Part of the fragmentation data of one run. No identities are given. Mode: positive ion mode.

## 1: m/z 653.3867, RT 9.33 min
143.957:3 145.067:3 201.153:5 228.216:3 243.115:4 337.106:70 338.106:6 385.236:4 458.700:4 607.394:4 618.608:4 634.581:5 635.578:7 653.387:100

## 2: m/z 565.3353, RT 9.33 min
93.068:4 137.133:4 236.238:4 251.185:5 262.255:7 264.264:7 279.235:4 282.278:8 299.299:7 310.311:15 311.311:5 327.346:5 544.505:6 565.333:100

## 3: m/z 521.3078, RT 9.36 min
167.056:6 189.088:6 190.899:6 206.089:5 223.062:12 225.047:7 231.141:5 262.254:7 283.035:6 299.062:17 300.057:6 416.046:6 417.044:7 521.308:100

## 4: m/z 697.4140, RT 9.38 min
117.088:8 123.112:8 135.118:5 137.132:5 165.079:6 183.061:5 215.142:5 251.047:6 278.219:5 355.272:8 419.232:6 475.298:6 496.343:6 697.414:100

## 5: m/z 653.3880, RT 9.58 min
129.092:3 132.062:2 175.133:3 274.113:3 304.821:4 327.239:3 335.255:2 337.107:10 338.105:6 415.020:3 581.316:3 587.943:2 650.505:3 653.388:100

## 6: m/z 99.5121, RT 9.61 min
79.000:11 82.065:5 88.003:100 93.002:6 97.009:32 97.956:5 98.006:13

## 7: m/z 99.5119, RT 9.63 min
79.001:12 88.003:54 97.008:100 98.007:25

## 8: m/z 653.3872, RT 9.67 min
121.064:4 175.154:4 181.075:4 186.122:4 189.165:3 226.881:4 263.160:3 264.268:7 265.278:4 337.105:30 338.112:15 541.255:4 581.316:5 653.387:100

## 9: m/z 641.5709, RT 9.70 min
97.099:26 121.102:25 132.100:62 135.115:45 149.133:29 247.240:75 265.255:90 283.271:24 323.295:42 339.283:23 341.303:100 357.288:24 603.534:82 639.529:46

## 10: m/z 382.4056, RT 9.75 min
85.100:27 88.074:10 95.087:12 97.100:12 107.086:9 111.116:18 147.119:13 171.120:9 181.122:10 338.340:9 339.175:11 341.183:14 357.198:16 382.402:100

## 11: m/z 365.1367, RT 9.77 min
89.058:7 114.096:8 125.066:6 135.115:7 140.988:9 176.986:7 179.104:6 190.092:7 207.212:7 209.015:8 246.158:8 254.982:7 309.165:7 365.141:100

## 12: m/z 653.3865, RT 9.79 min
130.999:5 174.991:5 189.008:7 190.998:6 211.022:5 225.046:5 227.023:6 335.149:8 337.101:24 337.171:18 339.166:9 581.298:5 650.415:5 653.385:100

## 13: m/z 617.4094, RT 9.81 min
131.002:16 155.005:11 167.036:14 174.992:18 185.014:19 189.002:13 199.000:12 229.921:12 321.271:11 335.155:29 336.154:15 337.165:100 338.166:14 339.163:25

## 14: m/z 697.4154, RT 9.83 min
86.096:6 107.083:5 115.059:5 155.065:5 167.061:4 183.056:6 265.253:4 284.307:5 297.081:4 355.263:9 356.263:6 439.284:4 695.561:6 697.414:100

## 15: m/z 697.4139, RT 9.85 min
87.056:3 93.057:3 119.085:4 216.134:3 242.105:3 255.206:3 309.257:4 331.944:3 355.267:9 356.267:4 402.759:3 463.220:4 683.536:3 697.414:100

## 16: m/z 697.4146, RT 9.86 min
87.043:4 109.093:6 119.084:6 123.041:5 139.075:9 140.982:4 183.065:4 207.098:4 214.172:5 217.197:4 254.197:4 271.150:4 272.128:4 697.417:100

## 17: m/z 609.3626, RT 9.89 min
123.044:4 125.133:4 141.050:4 164.924:3 223.050:4 261.110:3 265.253:5 285.024:4 293.294:6 299.264:5 311.296:3 403.194:3 563.357:4 609.364:100

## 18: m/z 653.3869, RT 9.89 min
117.893:3 118.093:3 155.032:3 166.083:3 183.101:4 209.077:3 220.100:3 225.104:3 287.146:4 306.248:3 337.105:35 338.109:5 419.178:3 653.388:100

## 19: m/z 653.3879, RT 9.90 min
87.044:4 123.041:3 159.105:3 225.050:3 264.271:9 272.134:3 280.280:3 311.166:3 315.139:5 337.106:50 338.112:14 357.297:4 474.301:3 653.388:100

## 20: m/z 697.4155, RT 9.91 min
96.018:3 157.101:4 159.018:4 167.057:3 176.146:4 191.007:4 199.169:3 279.164:5 341.214:3 401.233:6 496.329:5 693.463:4 695.519:4 697.415:100

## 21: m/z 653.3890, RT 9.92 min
117.091:6 123.113:4 184.075:4 234.120:4 241.154:4 271.149:4 293.189:4 298.199:4 335.151:4 337.104:70 338.110:24 347.247:4 353.194:4 653.392:100

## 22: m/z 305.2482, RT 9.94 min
79.052:36 81.069:40 91.053:23 119.084:24 121.102:23 129.069:21 135.124:21 137.091:18 151.146:20 177.164:29 259.124:18 261.900:28 303.103:22 305.250:100

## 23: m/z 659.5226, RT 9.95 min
99.081:10 117.092:5 120.083:7 186.123:6 251.191:5 317.173:7 344.191:6 497.766:5 524.748:7 603.245:5 605.531:5 607.385:5 656.406:5 659.523:100

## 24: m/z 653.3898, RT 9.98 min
95.079:4 121.100:6 207.113:5 264.265:6 273.165:6 277.177:5 337.103:34 338.112:19 345.250:5 403.200:5 419.180:7 633.628:6 651.704:11 653.390:100

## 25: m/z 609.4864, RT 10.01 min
79.053:9 105.069:13 161.092:7 170.054:8 171.012:7 178.886:7 184.891:7 190.905:9 199.059:10 209.143:7 212.094:7 341.167:7 607.519:17 609.490:100

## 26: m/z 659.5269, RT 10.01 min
115.073:8 189.090:6 233.178:10 244.165:10 317.166:16 342.770:8 467.316:8 496.850:7 505.325:15 519.274:7 548.411:8 656.531:10 657.556:7 659.521:100

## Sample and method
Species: Homo sapiens
MS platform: maXis
Material: stool
Extract: ethanol extraction
Recent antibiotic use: <1 month
Clinical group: rotavirus vaccine non-responder
Title: CMI - UVA Fecal Metabolomics 10.11.2018
